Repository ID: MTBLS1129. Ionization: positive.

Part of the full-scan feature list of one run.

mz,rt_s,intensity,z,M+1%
234.040,549,1.7e4,-,-
761.579,550,5.2e3,-,-
248.055,550,3.5e3,-,-
236.067,551,3.4e3,-,-
220.026,553,5.2e3,-,-
783.561,554,3.5e3,-,-
359.244,555,3.2e3,-,-
220.023,555,5.4e3,-,-
761.582,556,5.1e3,-,-
783.569,557,3.3e3,-,-
102.090,558,3.5e3,-,-
248.055,558,3.6e3,-,-
625.391,559,3.3e3,-,-
236.070,560,3.8e3,-,-
806.564,562,4.6e3,1,51
783.565,563,3.4e3,-,-
236.073,563,3.9e3,1,19
234.037,563,1.6e4,-,-
136.020,565,5.6e3,-,-
429.370,566,1.1e4,1,33
220.023,567,5.1e3,-,-
234.040,567,1.6e4,1,16
284.296,570,2.2e4,-,-
332.334,570,1.9e4,-,-
209.198,570,1.4e4,-,-
312.325,570,1.0e4,-,-
140.999,570,8.6e3,-,-
167.993,570,6.9e3,-,-
318.929,570,3.9e3,-,-
270.048,570,3.5e3,-,-
262.132,570,3.3e3,-,-
359.238,571,5.9e3,-,-
236.070,571,5.4e3,-,-
147.931,571,2.0e4,-,-
576.408,571,6.1e3,-,-
220.023,571,5.5e3,-,-
488.357,571,5.4e3,-,-
806.562,571,4.4e3,-,-
444.334,571,3.7e3,-,-
494.315,571,3.3e3,-,-
229.139,571,8.6e3,-,-
444.329,572,3.8e3,-,-
786.600,575,5.1e3,-,-
361.232,576,4.2e3,-,-
229.142,577,8.1e3,-,-
620.435,577,4.3e3,-,-
220.026,577,5.2e3,-,-
248.059,578,3.5e3,-,-
532.383,580,7.0e3,-,-
625.390,581,3.6e3,-,-
220.023,582,5.4e3,-,-
359.237,583,4.6e3,-,-
248.055,583,4.0e3,-,-
759.564,583,3.9e3,-,-
429.370,583,7.3e3,1,33
532.388,584,6.0e3,-,-
236.073,584,4.6e3,-,-
162.101,586,3.9e3,-,-
220.026,587,5.3e3,-,-
494.316,587,3.4e3,1,21
236.070,587,4.6e3,-,-
532.382,592,6.4e3,-,-
416.364,592,7.4e3,1,28
229.139,594,8.4e3,-,-
236.073,595,4.6e3,-,-
164.117,595,3.5e3,-,-
261.130,596,1.0e4,1,13
236.070,598,5.6e3,-,-
209.202,600,2.3e4,-,-
310.311,600,9.5e3,-,-
316.931,600,8.9e3,-,-
280.095,600,8.1e3,-,-
393.215,600,7.5e3,-,-
167.992,600,6.4e3,-,-
212.071,600,5.3e3,-,-
236.073,601,6.4e3,-,-
359.244,601,6.0e3,-,-
625.391,601,4.2e3,-,-
163.097,601,3.8e3,-,-
780.548,601,7.6e3,-,-
162.101,601,4.1e3,-,-
808.577,601,4.0e3,-,-
164.117,601,3.5e3,-,-
234.040,601,1.8e4,-,-
361.236,601,5.3e3,-,-
450.289,602,3.3e3,-,-
532.384,602,6.1e3,-,-
248.055,602,3.7e3,-,-
620.436,602,4.0e3,-,-
220.023,603,6.0e3,-,-
226.952,607,4.1e3,-,-
558.485,608,1.6e4,1,35
220.026,608,6.0e3,-,-
518.493,608,8.4e3,1,39
492.475,608,4.2e3,1,35
494.316,609,3.6e3,-,-
236.070,610,6.1e3,-,-
163.096,610,3.6e3,-,-
162.103,611,3.9e3,-,-
230.141,611,3.3e3,-,-
220.023,612,5.4e3,-,-
137.106,612,4.6e3,-,-
445.366,612,5.4e3,1,39
236.073,612,5.2e3,-,-
247.163,612,3.4e3,1,20
218.148,613,3.2e3,-,-
163.100,613,3.6e3,-,-
123.091,614,1.4e4,-,-
220.026,614,5.3e3,-,-
808.578,614,4.7e3,1,47
261.130,615,1.2e4,-,-
236.070,616,5.8e3,-,-
236.070,621,6.3e3,-,-
359.237,624,4.9e3,-,-
229.139,624,8.6e3,-,-
164.117,625,3.4e3,-,-
247.167,625,3.5e3,-,-
450.293,625,3.4e3,-,-
165.109,627,3.6e3,-,-
220.023,628,6.3e3,1,16
494.314,629,3.6e3,1,25
164.117,629,4.0e3,-,-
152.117,629,3.7e3,-,-
284.296,630,2.6e4,-,-
140.999,630,9.6e3,-,-
310.310,630,9.5e3,-,-
167.993,630,7.5e3,-,-
280.100,630,6.6e3,-,-
339.349,630,4.1e3,-,-
111.091,631,2.1e4,1,9
138.102,631,1.4e4,-,-
150.102,631,9.0e3,-,-
274.273,631,4.1e3,-,-
218.151,631,3.6e3,-,-
109.075,631,7.6e3,-,-
149.082,631,5.4e3,-,-
97.075,632,1.3e4,-,-
136.020,633,5.9e3,-,-
139.096,633,3.5e3,-,-
444.330,633,3.6e3,1,29
185.114,634,1.2e4,-,-
100.111,634,5.5e3,-,-
338.340,634,4.2e3,1,26
229.142,634,1.5e4,-,-
337.103,634,3.6e3,-,-
243.941,634,3.5e3,-,-
326.874,634,6.8e3,1,17
437.194,634,6.4e3,-,-
361.235,635,2.5e4,-,-
217.104,635,2.2e4,-,-
359.239,635,2.1e4,-,-
145.263,635,1.7e4,-,-
121.966,635,1.4e4,-,-
149.930,635,1.3e4,-,-
301.073,635,7.6e3,-,-
425.213,635,6.7e3,-,-
123.964,635,6.5e3,-,-
62.931,635,5.1e3,-,-
316.926,635,4.3e3,-,-
610.180,635,3.4e3,-,-
669.417,635,2.4e4,1,36
166.107,635,1.9e4,-,-
236.070,635,1.6e4,-,-
148.087,635,1.5e4,-,-
576.410,635,1.3e4,-,-
713.441,635,1.2e4,-,-
532.382,635,9.8e3,1,28
189.112,635,9.1e3,-,-
447.902,635,6.9e3,-,-
204.125,635,6.8e3,-,-
162.101,635,6.2e3,-,-
191.129,635,5.9e3,-,-
207.122,635,5.6e3,-,-
488.357,635,5.2e3,-,-
441.297,635,5.1e3,-,-
254.138,635,4.8e3,-,-
190.107,635,4.3e3,-,-
179.126,635,3.8e3,-,-
620.438,635,9.9e3,1,30
664.459,635,7.3e3,1,34
818.598,636,2.3e4,1,29
437.236,636,1.9e4,-,-
741.534,636,1.3e4,-,-
309.088,636,1.2e4,-,-
163.098,636,1.0e4,-,-
231.138,636,9.3e3,-,-
865.512,636,5.2e3,-,-
352.897,636,4.6e3,-,-
721.474,636,2.4e4,-,-
870.538,636,1.9e4,-,-
793.559,636,1.9e4,-,-
728.560,636,1.8e4,-,-
858.583,636,1.5e4,-,-
896.537,636,1.3e4,-,-
829.534,636,1.2e4,-,-
854.564,636,1.1e4,-,-
866.512,636,9.5e3,-,-
457.266,636,5.4e3,-,-
836.612,636,2.7e4,-,-
777.551,636,2.3e4,2,99
797.515,636,2.3e4,-,-
769.602,636,2.2e4,-,-
494.810,636,2.2e4,-,-
718.572,636,2.2e4,1,44
791.054,636,2.1e4,-,-
405.786,636,2.0e4,-,-
776.553,636,1.9e4,-,-
385.901,636,1.7e4,-,-
806.081,636,1.4e4,-,-
328.897,636,1.4e4,-,-
403.784,636,1.2e4,2,77
894.536,636,1.2e4,-,-
785.071,636,1.2e4,-,-
216.947,636,1.2e4,-,-
869.534,636,1.2e4,-,-
747.482,636,1.1e4,-,-
822.640,636,1.1e4,-,-
223.990,636,9.8e3,-,-
346.256,636,9.8e3,-,-
856.571,636,9.4e3,-,-
544.337,636,9.3e3,-,-
772.054,636,9.3e3,-,-
611.538,636,8.5e3,-,-
800.518,636,8.2e3,-,-
303.218,636,7.6e3,-,-
474.237,636,6.4e3,-,-
890.519,636,5.3e3,-,-
362.236,636,2.5e4,-,-
763.603,636,2.5e4,-,-
753.543,636,2.4e4,-,-
477.756,636,2.3e4,-,-
426.317,636,2.2e4,2,39
337.204,636,2.0e4,-,-
343.193,636,2.0e4,-,-
476.755,636,1.9e4,-,-
386.760,636,1.9e4,-,-
689.554,636,1.8e4,-,-
743.589,636,1.8e4,-,-
730.580,636,1.8e4,-,-
394.749,636,1.6e4,2,48
331.844,636,1.6e4,-,-
717.584,636,1.5e4,-,-
361.274,636,1.5e4,-,-
380.267,636,1.4e4,-,-
838.634,636,1.3e4,-,-
381.740,636,1.3e4,2,58
364.257,636,1.3e4,-,-
234.883,636,1.2e4,-,-
702.547,636,1.2e4,-,-
476.305,636,1.1e4,-,-
721.581,636,1.1e4,-,-
417.795,636,1.1e4,2,55
490.814,636,1.1e4,-,-
729.584,636,1.0e4,-,-
489.229,636,1.0e4,-,-
461.804,636,9.7e3,-,-
599.504,636,8.7e3,-,-
716.516,636,8.4e3,-,-
386.259,636,8.3e3,-,-
492.346,636,8.0e3,-,-
497.199,636,7.7e3,-,-
738.526,636,6.9e3,-,-
803.520,636,6.2e3,-,-
801.681,636,5.9e3,-,-
345.204,636,5.0e3,-,-
627.530,637,2.4e4,1,45
603.535,637,2.0e4,1,34
577.519,637,1.9e4,1,46
143.981,637,1.6e4,-,-
463.261,637,1.1e4,-,-
347.817,637,1.0e4,-,-
423.774,637,1.0e4,-,-
248.900,637,9.8e3,-,-
471.721,637,9.0e3,-,-
625.515,637,9.0e3,-,-
481.226,637,8.8e3,-,-
700.526,637,7.9e3,-,-
422.237,637,5.6e3,-,-
484.728,637,4.8e3,-,-
438.246,637,4.5e3,-,-
627.536,637,2.5e4,1,43
100.957,637,2.1e4,-,-
575.503,637,1.8e4,1,36
407.761,637,1.6e4,2,47
242.913,637,1.5e4,-,-
299.888,637,1.4e4,-,-
601.520,637,1.3e4,1,44
335.164,637,1.3e4,-,-
605.551,637,1.2e4,1,50
406.751,637,1.0e4,2,60
167.985,637,9.9e3,-,-
420.767,637,6.8e3,-,-
480.721,637,5.1e3,-,-
494.238,637,4.8e3,-,-
163.989,637,2.2e4,-,-
124.956,637,1.7e4,-,-
953.423,637,1.4e4,-,-
173.929,637,6.9e3,-,-
462.247,637,3.5e3,-,-
943.396,638,2.1e4,1,34
91.505,638,1.3e4,-,-
126.971,638,1.2e4,-,-
135.990,638,3.9e3,-,-
174.954,638,2.5e4,-,-
115.962,638,2.0e4,-,-
133.927,638,1.6e4,-,-
182.961,638,1.3e4,-,-
369.349,638,9.9e3,-,-
163.097,638,9.4e3,-,-
117.958,638,6.9e3,-,-
243.919,638,6.0e3,-,-
245.917,638,5.6e3,-,-
296.860,638,5.0e3,-,-
189.113,638,4.9e3,-,-
213.889,638,4.4e3,-,-
100.510,638,4.1e3,-,-
190.109,638,3.6e3,-,-
134.070,638,3.5e3,-,-
247.167,638,2.0e4,-,-
99.513,638,1.0e4,-,-
238.943,638,9.7e3,-,-
129.953,638,7.7e3,-,-
149.082,638,7.7e3,-,-
231.904,638,7.5e3,-,-
108.962,638,6.8e3,-,-
201.975,638,5.6e3,-,-
259.892,638,5.4e3,-,-
166.100,638,4.7e3,-,-
209.942,638,4.5e3,-,-
69.994,638,4.4e3,-,-
293.857,638,4.1e3,-,-
227.945,638,3.7e3,-,-
229.939,638,3.6e3,-,-
184.002,639,1.9e4,-,-
118.065,639,1.4e4,-,-
125.081,639,1.4e4,-,-
258.887,639,1.3e4,-,-
165.113,639,1.1e4,-,-
186.955,639,1.1e4,-,-
279.092,639,7.7e3,-,-
237.866,639,7.3e3,-,-
101.950,639,5.4e3,-,-
294.861,639,3.7e3,-,-
127.458,639,3.6e3,-,-
262.915,639,5.4e3,-,-
256.951,639,5.4e3,-,-
154.004,639,5.3e3,-,-
136.462,639,5.1e3,-,-
184.985,639,4.6e3,-,-
111.983,639,1.9e4,-,-
125.084,639,1.3e4,-,-
199.188,639,4.9e3,-,-
99.986,639,3.4e3,-,-
276.895,640,9.0e3,-,-
247.894,640,2.2e4,-,-
123.040,640,1.8e4,-,-
68.994,640,1.2e4,-,-
303.884,640,8.3e3,-,-
189.962,640,6.1e3,-,-
61.008,640,1.1e4,-,-
229.139,640,3.4e3,-,-
149.956,641,8.6e3,-,-
73.532,641,5.8e3,-,-
265.900,641,5.7e3,-,-
275.888,641,1.7e4,-,-
176.971,641,8.6e3,-,-
244.946,641,5.3e3,-,-
129.068,641,4.1e3,-,-
56.966,641,5.0e3,-,-
151.035,642,8.8e3,-,-
315.880,642,4.2e3,-,-
167.013,642,2.4e4,-,-
82.015,642,9.1e3,-,-
156.040,642,8.6e3,2,15
272.933,642,8.5e3,-,-
231.907,642,6.6e3,-,-
191.941,642,6.4e3,-,-
167.549,642,4.4e3,-,-
226.952,642,3.8e3,-,-
273.951,642,6.3e3,-,-
89.941,642,5.1e3,-,-
372.871,642,3.9e3,1,34
297.875,642,9.3e3,-,-
298.045,643,3.5e3,-,-
236.939,643,1.1e4,-,-
276.895,643,7.9e3,-,-
338.901,643,3.3e3,1,29
203.917,643,3.3e3,-,-
226.955,643,4.4e3,-,-
148.976,644,7.1e3,-,-
165.046,644,5.0e3,-,-
156.967,644,3.9e3,-,-
139.017,645,1.0e4,-,-
171.992,645,1.6e4,-,-
218.151,645,5.1e3,-,-
209.944,645,3.3e3,-,-
177.949,647,1.3e4,1,6
273.955,647,5.8e3,-,-
218.974,647,1.3e4,-,-
302.928,648,7.6e3,-,-
